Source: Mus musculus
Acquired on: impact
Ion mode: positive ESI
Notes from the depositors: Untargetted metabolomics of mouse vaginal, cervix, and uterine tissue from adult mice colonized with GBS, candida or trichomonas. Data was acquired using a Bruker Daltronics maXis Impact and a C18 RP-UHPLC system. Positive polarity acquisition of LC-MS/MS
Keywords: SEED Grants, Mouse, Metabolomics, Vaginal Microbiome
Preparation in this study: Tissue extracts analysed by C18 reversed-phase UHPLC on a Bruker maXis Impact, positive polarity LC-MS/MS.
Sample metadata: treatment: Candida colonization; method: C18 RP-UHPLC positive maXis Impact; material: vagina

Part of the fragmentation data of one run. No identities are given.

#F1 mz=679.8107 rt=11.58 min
* 438.2876 <100>
* 467.3116 <88>
* 409.2693 <77>
* 447.2913 <76>
* 380.2448 <63>
* 117.0898 <57>
* 496.3290 <52>
* 389.2528 <52>
* 467.8088 <51>
* 525.3535 <45>
* 554.3687 <45>
* 438.7912 <40>
* 157.1022 <40>
* 678.1948 <38>

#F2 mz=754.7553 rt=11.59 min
* 754.7549 <100>
* 718.2303 <20>
* 718.4833 <14>
* 751.1795 <12>
* 717.9814 <12>
* 718.7313 <10>
* 686.8055 <9>
* 687.1370 <9>
* 751.5092 <9>
* 735.5038 <8>
* 750.8482 <8>
* 752.7274 <7>
* 735.8394 <7>
* 752.4844 <6>

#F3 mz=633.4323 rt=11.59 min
* 633.4340 <100>
* 226.9509 <41>
* 158.9641 <18>
* 630.6735 <9>
* 630.4252 <6>
* 630.9230 <6>
* 90.9758 <5>
* 631.1755 <3>
* 294.9366 <3>
* 630.5928 <2>
* 362.9247 <2>
* 157.1225 <1>
* 563.4647 <1>
* 631.4401 <1>

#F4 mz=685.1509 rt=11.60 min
* 681.9584 <100>
* 681.7078 <91>
* 682.2101 <64>
* 682.4586 <43>
* 681.4561 <40>
* 682.1281 <32>
* 681.7967 <26>
* 682.7094 <15>
* 682.8008 <11>
* 682.9593 <7>
* 467.3119 <5>
* 682.6180 <5>
* 389.2501 <4>
* 447.2911 <4>

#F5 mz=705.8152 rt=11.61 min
* 687.1398 <100>
* 686.8052 <88>
* 687.4740 <58>
* 705.8145 <34>
* 687.8079 <21>
* 226.9511 <11>
* 702.1454 <8>
* 688.1434 <6>
* 702.4813 <5>
* 703.7193 <3>
* 703.9724 <3>
* 692.7176 <3>
* 702.8181 <3>
* 158.9646 <3>

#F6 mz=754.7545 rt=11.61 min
* 754.7569 <100>
* 718.2317 <18>
* 718.4827 <16>
* 687.1400 <11>
* 717.9831 <10>
* 751.1805 <10>
* 751.5132 <9>
* 686.8019 <9>
* 718.7316 <9>
* 735.5043 <8>
* 687.4762 <7>
* 735.8401 <7>
* 751.7524 <6>
* 752.4841 <6>

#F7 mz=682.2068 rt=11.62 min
* 682.2081 <100>
* 467.3117 <29>
* 438.2872 <28>
* 409.2683 <25>
* 447.2924 <20>
* 496.3330 <20>
* 389.2514 <18>
* 380.2458 <18>
* 525.3544 <15>
* 117.0906 <13>
* 467.8103 <13>
* 438.7921 <13>
* 157.1028 <11>
* 186.1228 <10>

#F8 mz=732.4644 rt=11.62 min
* 729.2394 <100>
* 729.4891 <86>
* 687.1382 <84>
* 686.8053 <71>
* 718.2311 <60>
* 718.4819 <55>
* 729.7408 <54>
* 687.4739 <50>
* 730.4918 <48>
* 717.9827 <45>
* 728.9904 <35>
* 730.1592 <32>
* 729.9886 <30>
* 687.8066 <30>

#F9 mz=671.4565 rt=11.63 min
* 671.4558 <100>
* 623.0945 <22>
* 668.1241 <21>
* 667.7896 <16>
* 668.4616 <15>
* 622.7592 <13>
* 226.9538 <11>
* 265.9590 <10>
* 623.4276 <9>
* 668.7994 <8>
* 656.1907 <7>
* 656.4432 <7>
* 129.9872 <7>
* 655.9393 <6>

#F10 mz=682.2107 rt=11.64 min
* 682.2100 <100>
* 438.2908 <27>
* 496.3336 <26>
* 467.3079 <25>
* 409.2693 <24>
* 447.2919 <22>
* 389.2496 <20>
* 380.2450 <19>
* 554.3771 <15>
* 496.8336 <15>
* 117.0906 <14>
* 438.7940 <14>
* 505.3347 <13>
* 615.4982 <13>

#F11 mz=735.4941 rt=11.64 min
* 687.1396 <100>
* 687.4738 <71>
* 686.8068 <70>
* 735.5010 <69>
* 718.2347 <65>
* 718.4833 <57>
* 717.9830 <45>
* 718.7343 <35>
* 687.8076 <30>
* 718.9847 <20>
* 732.7432 <12>
* 733.2354 <12>
* 733.4745 <11>
* 732.4894 <10>

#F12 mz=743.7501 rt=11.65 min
* 743.7505 <100>
* 687.1400 <44>
* 686.8036 <40>
* 729.2399 <25>
* 687.4702 <24>
* 729.4915 <17>
* 728.9897 <14>
* 729.7407 <12>
* 687.8077 <11>
* 740.4917 <10>
* 720.8281 <10>
* 721.1675 <10>
* 740.7394 <9>
* 740.9894 <9>

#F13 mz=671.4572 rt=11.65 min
* 671.4573 <100>
* 667.7940 <20>
* 623.0934 <19>
* 668.1270 <15>
* 622.7648 <14>
* 668.4614 <13>
* 623.4301 <11>
* 226.9512 <10>
* 623.7590 <6>
* 129.9866 <5>
* 265.9616 <5>
* 655.9440 <5>
* 656.1953 <5>
* 652.6837 <5>

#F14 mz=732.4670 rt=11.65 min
* 686.8047 <100>
* 687.1395 <98>
* 729.2398 <98>
* 718.2319 <90>
* 729.4886 <81>
* 687.4749 <67>
* 718.4833 <63>
* 729.7403 <55>
* 717.9823 <54>
* 730.4948 <54>
* 730.1611 <53>
* 728.9880 <43>
* 718.7350 <42>
* 706.1528 <41>

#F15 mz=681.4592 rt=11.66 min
* 681.4595 <100>
* 467.3120 <11>
* 409.2666 <10>
* 438.2911 <9>
* 380.2440 <8>
* 389.2527 <8>
* 496.3319 <8>
* 447.2939 <7>
* 525.3493 <6>
* 117.0916 <5>
* 157.1037 <5>
* 351.2271 <5>
* 554.3719 <5>
* 371.2396 <4>

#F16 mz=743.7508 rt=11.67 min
* 743.7515 <100>
* 687.1416 <32>
* 686.8034 <32>
* 687.4746 <16>
* 729.2400 <14>
* 729.4886 <14>
* 721.1658 <10>
* 720.8270 <9>
* 707.2303 <9>
* 728.9825 <9>
* 707.4766 <9>
* 687.8080 <8>
* 740.4991 <7>
* 729.7399 <7>

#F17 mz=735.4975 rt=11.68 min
* 687.1391 <100>
* 735.5054 <90>
* 686.8051 <76>
* 687.4742 <71>
* 718.2349 <68>
* 718.4833 <62>
* 717.9825 <50>
* 718.7345 <45>
* 687.8062 <34>
* 732.4911 <26>
* 732.9899 <25>
* 732.7414 <23>
* 718.9810 <18>
* 733.2430 <18>

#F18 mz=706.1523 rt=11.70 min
* 706.1525 <100>
* 686.8065 <71>
* 687.1417 <69>
* 687.4758 <40>
* 687.8088 <16>
* 226.9511 <8>
* 688.1432 <6>
* 681.7973 <4>
* 682.1293 <3>
* 681.4614 <3>
* 703.7226 <2>
* 703.4658 <2>
* 682.4674 <2>
* 692.4650 <2>

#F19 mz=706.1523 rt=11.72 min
* 706.1526 <100>
* 687.1409 <39>
* 686.8060 <33>
* 687.4764 <22>
* 687.8107 <7>
* 226.9509 <6>
* 688.1448 <3>
* 681.7955 <2>
* 681.4583 <2>
* 682.1365 <2>
* 158.9621 <1>
* 703.7262 <1>
* 703.9736 <1>
* 686.4641 <1>

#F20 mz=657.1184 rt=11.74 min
* 657.1179 <100>
* 653.7881 <13>
* 653.4529 <12>
* 654.1207 <6>
* 655.4146 <4>
* 633.7747 <4>
* 655.6064 <4>
* 311.2978 <2>
* 637.9258 <2>
* 654.4535 <2>
* 622.7678 <2>

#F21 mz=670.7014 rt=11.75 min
* 670.7044 <100>
* 667.4592 <27>
* 667.7973 <20>
* 668.1279 <13>
* 226.9514 <9>
* 265.9616 <6>
* 667.1959 <6>
* 668.4515 <6>
* 622.7601 <6>
* 668.7817 <5>
* 623.1030 <5>
* 667.0538 <4>
* 158.9653 <4>
* 129.9865 <4>

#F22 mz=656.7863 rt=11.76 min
* 656.7841 <100>
* 653.4533 <22>
* 653.7876 <18>
* 653.1205 <11>
* 654.1199 <6>
* 638.4246 <3>
* 654.9491 <2>
* 652.7863 <2>
* 654.4652 <2>
* 158.9678 <2>
* 638.1786 <1>
* 641.7177 <1>
* 654.6090 <1>

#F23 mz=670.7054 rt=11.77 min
* 670.7034 <100>
* 667.7946 <24>
* 667.4580 <18>
* 226.9521 <12>
* 265.9611 <8>
* 668.1304 <8>
* 158.9638 <7>
* 668.4542 <6>
* 623.0909 <5>
* 129.9880 <4>
* 667.6116 <3>
* 667.2026 <3>
* 622.7645 <3>
* 623.4325 <3>

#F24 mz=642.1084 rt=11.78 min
* 642.1082 <100>
* 623.0949 <12>
* 622.7661 <10>
* 623.4336 <3>
* 129.9875 <2>
* 640.4152 <2>
* 627.1786 <2>
* 265.9597 <2>
* 623.7563 <2>
* 638.6888 <1>
* 638.4393 <1>
* 158.9634 <1>
* 304.9741 <1>
* 639.1038 <1>

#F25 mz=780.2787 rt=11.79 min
* 780.2785 <100>
* 743.7510 <29>
* 744.0038 <20>
* 744.2558 <15>
* 743.5046 <15>
* 778.2510 <11>
* 778.4995 <11>
* 744.5016 <10>
* 778.0025 <9>
* 778.7503 <7>
* 754.5131 <6>
* 777.7521 <5>
* 769.0221 <5>
* 766.2634 <5>

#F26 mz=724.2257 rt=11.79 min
* 721.1652 <100>
* 721.4978 <66>
* 720.8317 <64>
* 706.1550 <38>
* 721.8345 <32>
* 706.4890 <30>
* 707.2278 <24>
* 707.4791 <20>
* 707.7294 <14>
* 722.1696 <14>
* 706.9776 <14>
* 706.8192 <13>
* 705.4850 <12>
* 705.8186 <10>

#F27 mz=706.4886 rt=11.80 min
* 706.4896 <100>
* 687.1412 <7>
* 686.8070 <7>
* 687.4755 <4>
* 226.9517 <2>
* 687.8116 <1>
* 158.9641 <1>
* 681.7956 <1>

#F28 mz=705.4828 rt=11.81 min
* 705.4826 <100>
* 686.8067 <28>
* 687.1418 <26>
* 226.9512 <25>
* 687.4739 <12>
* 158.9640 <7>
* 687.8137 <6>
* 681.4668 <4>
* 362.9288 <4>
* 702.6393 <4>
* 702.4359 <4>
* 685.9611 <3>
* 685.7053 <3>
* 681.7988 <3>

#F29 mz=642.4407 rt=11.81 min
* 642.4424 <100>
* 622.7625 <3>
* 623.0964 <2>
* 628.4346 <1>
* 623.4227 <1>
* 265.9610 <1>
* 640.9187 <1>
* 628.0874 <1>
* 226.9504 <1>
* 628.7570 <1>
* 157.1263 <1>
* 129.9867 <1>

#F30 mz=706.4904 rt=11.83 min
* 706.4901 <100>
* 687.1428 <4>
* 686.8083 <4>
* 687.4764 <2>
* 226.9509 <2>
* 687.8138 <1>
* 158.9647 <1>

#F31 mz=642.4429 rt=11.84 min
* 642.4437 <100>
* 640.9212 <1>
* 622.7551 <1>
* 623.0990 <1>
* 129.9852 <1>
* 628.0981 <1>
* 623.4292 <1>
* 304.9706 <1>

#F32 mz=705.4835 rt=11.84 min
* 705.4834 <100>
* 226.9519 <37>
* 686.8093 <23>
* 687.1414 <22>
* 687.4772 <12>
* 158.9650 <8>
* 362.9289 <5>
* 685.7078 <5>
* 687.8062 <4>
* 685.4582 <4>
* 90.9776 <4>
* 681.7991 <4>
* 681.4644 <4>
* 685.9561 <4>

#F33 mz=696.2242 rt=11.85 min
* 696.2228 <100>
* 681.7086 <11>
* 681.9655 <9>
* 692.9692 <7>
* 671.4590 <6>
* 692.7153 <6>
* 467.3142 <5>
* 226.9537 <5>
* 682.2102 <5>
* 693.2194 <4>
* 681.4578 <4>
* 438.2888 <4>
* 380.2502 <4>
* 693.4395 <4>

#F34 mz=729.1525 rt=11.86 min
* 706.4908 <100>
* 706.1559 <86>
* 706.8256 <63>
* 707.1606 <32>
* 707.4921 <12>
* 705.8191 <9>
* 705.4821 <8>
* 725.4999 <5>
* 707.8271 <4>
* 725.8375 <3>

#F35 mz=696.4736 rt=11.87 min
* 696.4733 <100>
* 681.7144 <9>
* 681.4598 <7>
* 438.2929 <7>
* 682.2200 <6>
* 467.3134 <6>
* 380.2469 <5>
* 681.9584 <5>
* 694.2332 <5>
* 226.9521 <5>
* 525.3567 <5>
* 693.8459 <4>
* 351.2252 <4>
* 447.2922 <4>

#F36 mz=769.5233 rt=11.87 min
* 769.5247 <100>
* 226.9526 <56>
* 732.9963 <19>
* 732.7470 <18>
* 362.9281 <15>
* 732.4967 <15>
* 733.2476 <14>
* 755.0099 <10>
* 754.7626 <10>
* 158.9638 <10>
* 767.4975 <10>
* 430.9175 <9>
* 767.2446 <8>
* 755.2663 <7>

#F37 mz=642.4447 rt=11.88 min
* 642.4445 <100>
* 628.4306 <1>

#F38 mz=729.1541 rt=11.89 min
* 706.4918 <100>
* 706.1563 <87>
* 706.8259 <64>
* 707.1606 <31>
* 707.4937 <12>
* 725.4987 <5>
* 705.4875 <5>
* 725.8314 <4>
* 705.8179 <4>
* 707.8297 <4>

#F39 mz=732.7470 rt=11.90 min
* 706.4922 <100>
* 706.8259 <84>
* 707.1599 <43>
* 732.7484 <41>
* 707.4949 <16>
* 706.1569 <16>
* 707.8282 <6>
* 730.4970 <3>
* 696.2233 <3>
* 226.9523 <3>
* 730.1642 <2>
* 718.2404 <2>
* 696.4726 <2>
* 718.4839 <2>

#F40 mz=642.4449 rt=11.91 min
* 642.4460 <100>
* 628.0974 <1>

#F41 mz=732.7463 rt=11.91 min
* 706.4924 <100>
* 706.8263 <88>
* 707.1615 <40>
* 732.7492 <40>
* 707.4957 <16>
* 706.1567 <16>
* 707.8303 <5>
* 696.2242 <3>
* 696.4739 <3>
* 226.9515 <3>
* 718.2355 <2>
* 695.9727 <2>

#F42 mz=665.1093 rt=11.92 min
* 642.4458 <100>
* 642.1126 <84>
* 642.7798 <64>
* 643.1169 <29>
* 226.9522 <14>
* 663.4452 <13>
* 643.4463 <7>
* 158.9637 <5>
* 662.4539 <4>
* 642.3607 <4>
* 663.1972 <2>
* 662.1203 <2>
* 661.9636 <2>
* 661.4486 <2>

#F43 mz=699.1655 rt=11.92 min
* 696.2246 <100>
* 696.4746 <78>
* 695.9725 <57>
* 696.7251 <55>
* 226.9525 <26>
* 696.9756 <24>
* 697.2278 <10>
* 158.9657 <6>
* 467.3142 <5>
* 697.4766 <5>
* 409.2704 <5>
* 438.2929 <4>
* 525.3543 <4>
* 362.9239 <4>

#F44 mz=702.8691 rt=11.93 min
* 226.9525 <100>
* 701.1485 <78>
* 700.8145 <68>
* 158.9648 <26>
* 362.9292 <14>
* 700.4704 <14>
* 700.2161 <12>
* 699.9725 <11>
* 685.4607 <10>
* 467.3118 <9>
* 409.2730 <8>
* 496.3401 <8>
* 438.2921 <8>
* 447.2997 <8>

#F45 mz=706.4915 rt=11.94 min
* 706.4919 <100>
* 226.9523 <1>

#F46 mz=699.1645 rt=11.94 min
* 696.2236 <100>
* 696.4737 <76>
* 695.9723 <57>
* 696.7246 <48>
* 226.9530 <28>
* 696.9764 <26>
* 697.2259 <11>
* 158.9646 <6>
* 438.2899 <5>
* 467.3138 <5>
* 697.4722 <5>
* 496.3329 <5>
* 380.2475 <5>
* 447.2985 <5>

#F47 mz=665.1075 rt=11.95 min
* 642.4458 <100>
* 642.1119 <94>
* 642.7791 <62>
* 643.1140 <30>
* 663.4513 <20>
* 226.9523 <12>
* 643.4487 <11>
* 158.9645 <5>
* 662.4524 <3>
* 645.1909 <3>

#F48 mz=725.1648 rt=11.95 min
* 706.4919 <100>
* 706.1579 <96>
* 706.8264 <61>
* 725.1680 <38>
* 707.1611 <23>
* 721.4975 <17>
* 721.9919 <15>
* 707.4897 <14>
* 721.7403 <12>
* 707.2281 <9>
* 722.2416 <9>
* 706.9783 <8>
* 722.4922 <7>
* 721.8362 <6>

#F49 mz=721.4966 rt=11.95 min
* 721.4971 <100>
* 707.2297 <33>
* 707.4828 <26>
* 706.9814 <25>
* 718.2421 <18>
* 718.4850 <16>
* 226.9528 <15>
* 707.7361 <14>
* 718.7385 <12>
* 701.1490 <12>
* 718.9896 <10>
* 717.9836 <9>
* 701.4841 <7>
* 700.8163 <7>

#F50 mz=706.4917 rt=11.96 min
* 706.4920 <100>
* 226.9526 <1>

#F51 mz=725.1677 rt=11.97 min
* 706.4916 <100>
* 706.1574 <88>
* 706.8263 <56>
* 725.1664 <42>
* 707.1607 <24>
* 721.9935 <17>
* 721.4971 <16>
* 721.7438 <15>
* 707.4868 <12>
* 722.2414 <10>
* 707.2289 <8>
* 722.4944 <7>
* 706.9794 <7>
* 721.8353 <6>

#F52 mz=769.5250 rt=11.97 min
* 769.5243 <100>
* 226.9523 <38>
* 732.7460 <21>
* 732.9966 <18>
* 733.2512 <14>
* 732.4946 <12>
* 362.9294 <9>
* 430.9175 <7>
* 706.1579 <7>
* 767.5001 <6>
* 158.9641 <6>
* 758.2618 <5>
* 733.4976 <5>
* 706.4939 <5>

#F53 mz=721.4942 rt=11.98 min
* 721.4943 <100>
* 707.2291 <40>
* 707.4813 <29>
* 718.2355 <22>
* 706.9799 <21>
* 718.4890 <18>
* 226.9529 <15>
* 718.7386 <13>
* 701.1469 <12>
* 701.4838 <11>
* 717.9828 <10>
* 707.7267 <10>
* 700.8111 <9>
* 718.9851 <8>

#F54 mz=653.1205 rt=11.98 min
* 653.1199 <100>
* 226.9538 <23>
* 243.9412 <9>
* 158.9644 <9>
* 649.8261 <3>
* 242.9263 <3>
* 634.1762 <3>
* 649.6370 <2>
* 633.9332 <2>

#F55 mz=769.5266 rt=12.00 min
* 769.5273 <100>
* 226.9532 <38>
* 732.7499 <21>
* 733.0011 <15>
* 732.4985 <13>
* 733.2515 <11>
* 362.9289 <10>
* 706.1624 <7>
* 430.9173 <6>
* 758.0153 <5>
* 158.9654 <5>
* 758.2676 <5>
* 767.4968 <5>
* 706.8248 <5>

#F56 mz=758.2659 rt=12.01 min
* 758.2682 <100>
* 755.1919 <99>
* 755.5270 <66>
* 754.8584 <59>
* 706.4932 <38>
* 743.7549 <37>
* 706.1567 <35>
* 755.8596 <31>
* 744.0068 <26>
* 706.8254 <22>
* 756.1944 <18>
* 743.5052 <18>
* 744.2607 <16>
* 721.9912 <15>

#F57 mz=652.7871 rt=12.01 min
* 652.7883 <100>
* 226.9520 <28>
* 158.9652 <12>
* 243.9445 <10>
* 649.4449 <4>
* 107.9676 <4>
* 90.9794 <3>
* 649.2276 <3>
* 649.8134 <3>

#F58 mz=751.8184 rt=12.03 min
* 732.7516 <100>
* 733.0015 <84>
* 706.4950 <75>
* 732.5005 <71>
* 706.1589 <68>
* 733.2523 <67>
* 706.8280 <45>
* 749.5145 <37>
* 749.8505 <33>
* 733.5026 <31>
* 725.8419 <29>
* 707.1610 <29>
* 725.5034 <24>
* 750.1843 <22>

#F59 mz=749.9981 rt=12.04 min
* 732.7524 <100>
* 706.4924 <87>
* 706.1606 <85>
* 733.0004 <75>
* 732.4987 <66>
* 706.8290 <59>
* 725.5060 <58>
* 733.2499 <55>
* 725.1712 <53>
* 724.8354 <49>
* 725.8409 <41>
* 707.1657 <26>
* 733.5032 <26>
* 747.5156 <23>

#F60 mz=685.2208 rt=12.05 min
* 685.2210 <100>
* 642.1135 <24>
* 681.7177 <19>
* 642.4442 <18>
* 642.7781 <15>
* 670.7051 <12>
* 681.9592 <8>
* 670.4609 <8>
* 682.2185 <7>
* 158.9664 <6>
* 666.6913 <5>
* 670.9761 <5>
* 643.4379 <5>
* 666.9451 <4>

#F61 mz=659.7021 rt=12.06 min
* 659.7004 <100>
* 642.1124 <27>
* 657.1221 <20>
* 656.7854 <18>
* 642.4510 <18>
* 657.4571 <13>
* 657.7826 <9>
* 656.1945 <7>
* 641.9391 <7>
* 641.6846 <7>
* 656.7043 <6>
* 641.4347 <5>
* 638.1092 <5>
* 657.4088 <5>

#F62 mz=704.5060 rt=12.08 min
* 226.9530 <100>
* 701.1493 <92>
* 701.4845 <75>
* 700.8167 <38>
* 685.2170 <33>
* 701.8190 <32>
* 158.9654 <27>
* 684.9655 <22>
* 685.7202 <20>
* 685.4675 <18>
* 702.1520 <17>
* 362.9299 <15>
* 701.2241 <8>
* 702.9674 <8>

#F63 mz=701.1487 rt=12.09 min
* 701.1489 <100>
* 226.9528 <87>
* 685.2192 <38>
* 409.2713 <32>
* 438.2933 <28>
* 467.3137 <25>
* 685.4680 <23>
* 380.2496 <22>
* 684.9688 <21>
* 447.2994 <19>
* 467.8185 <18>
* 496.3374 <18>
* 158.9636 <16>
* 389.2572 <15>

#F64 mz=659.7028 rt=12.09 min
* 659.7023 <100>
* 642.4414 <18>
* 642.1141 <16>
* 657.1201 <11>
* 657.4594 <10>
* 641.4359 <8>
* 641.6929 <8>
* 656.7928 <8>
* 656.1924 <6>
* 656.4421 <6>
* 658.0455 <5>
* 638.1122 <5>
* 641.9441 <5>
* 657.7889 <4>

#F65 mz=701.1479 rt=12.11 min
* 701.1508 <100>
* 226.9528 <73>
* 685.4677 <38>
* 685.2209 <38>
* 409.2720 <32>
* 438.2921 <30>
* 467.3128 <27>
* 684.9681 <24>
* 380.2512 <22>
* 525.3583 <20>
* 447.2968 <20>
* 496.3349 <19>
* 699.4747 <19>
* 554.3763 <19>

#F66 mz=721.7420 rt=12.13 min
* 721.7421 <100>
* 226.9533 <7>
* 685.4690 <5>
* 684.9668 <4>
* 707.2291 <3>
* 685.2197 <3>
* 707.4768 <3>
* 718.4904 <3>
* 184.0718 <3>
* 243.9432 <3>
* 685.7204 <2>
* 701.1531 <2>
* 700.8156 <2>
* 707.7391 <2>
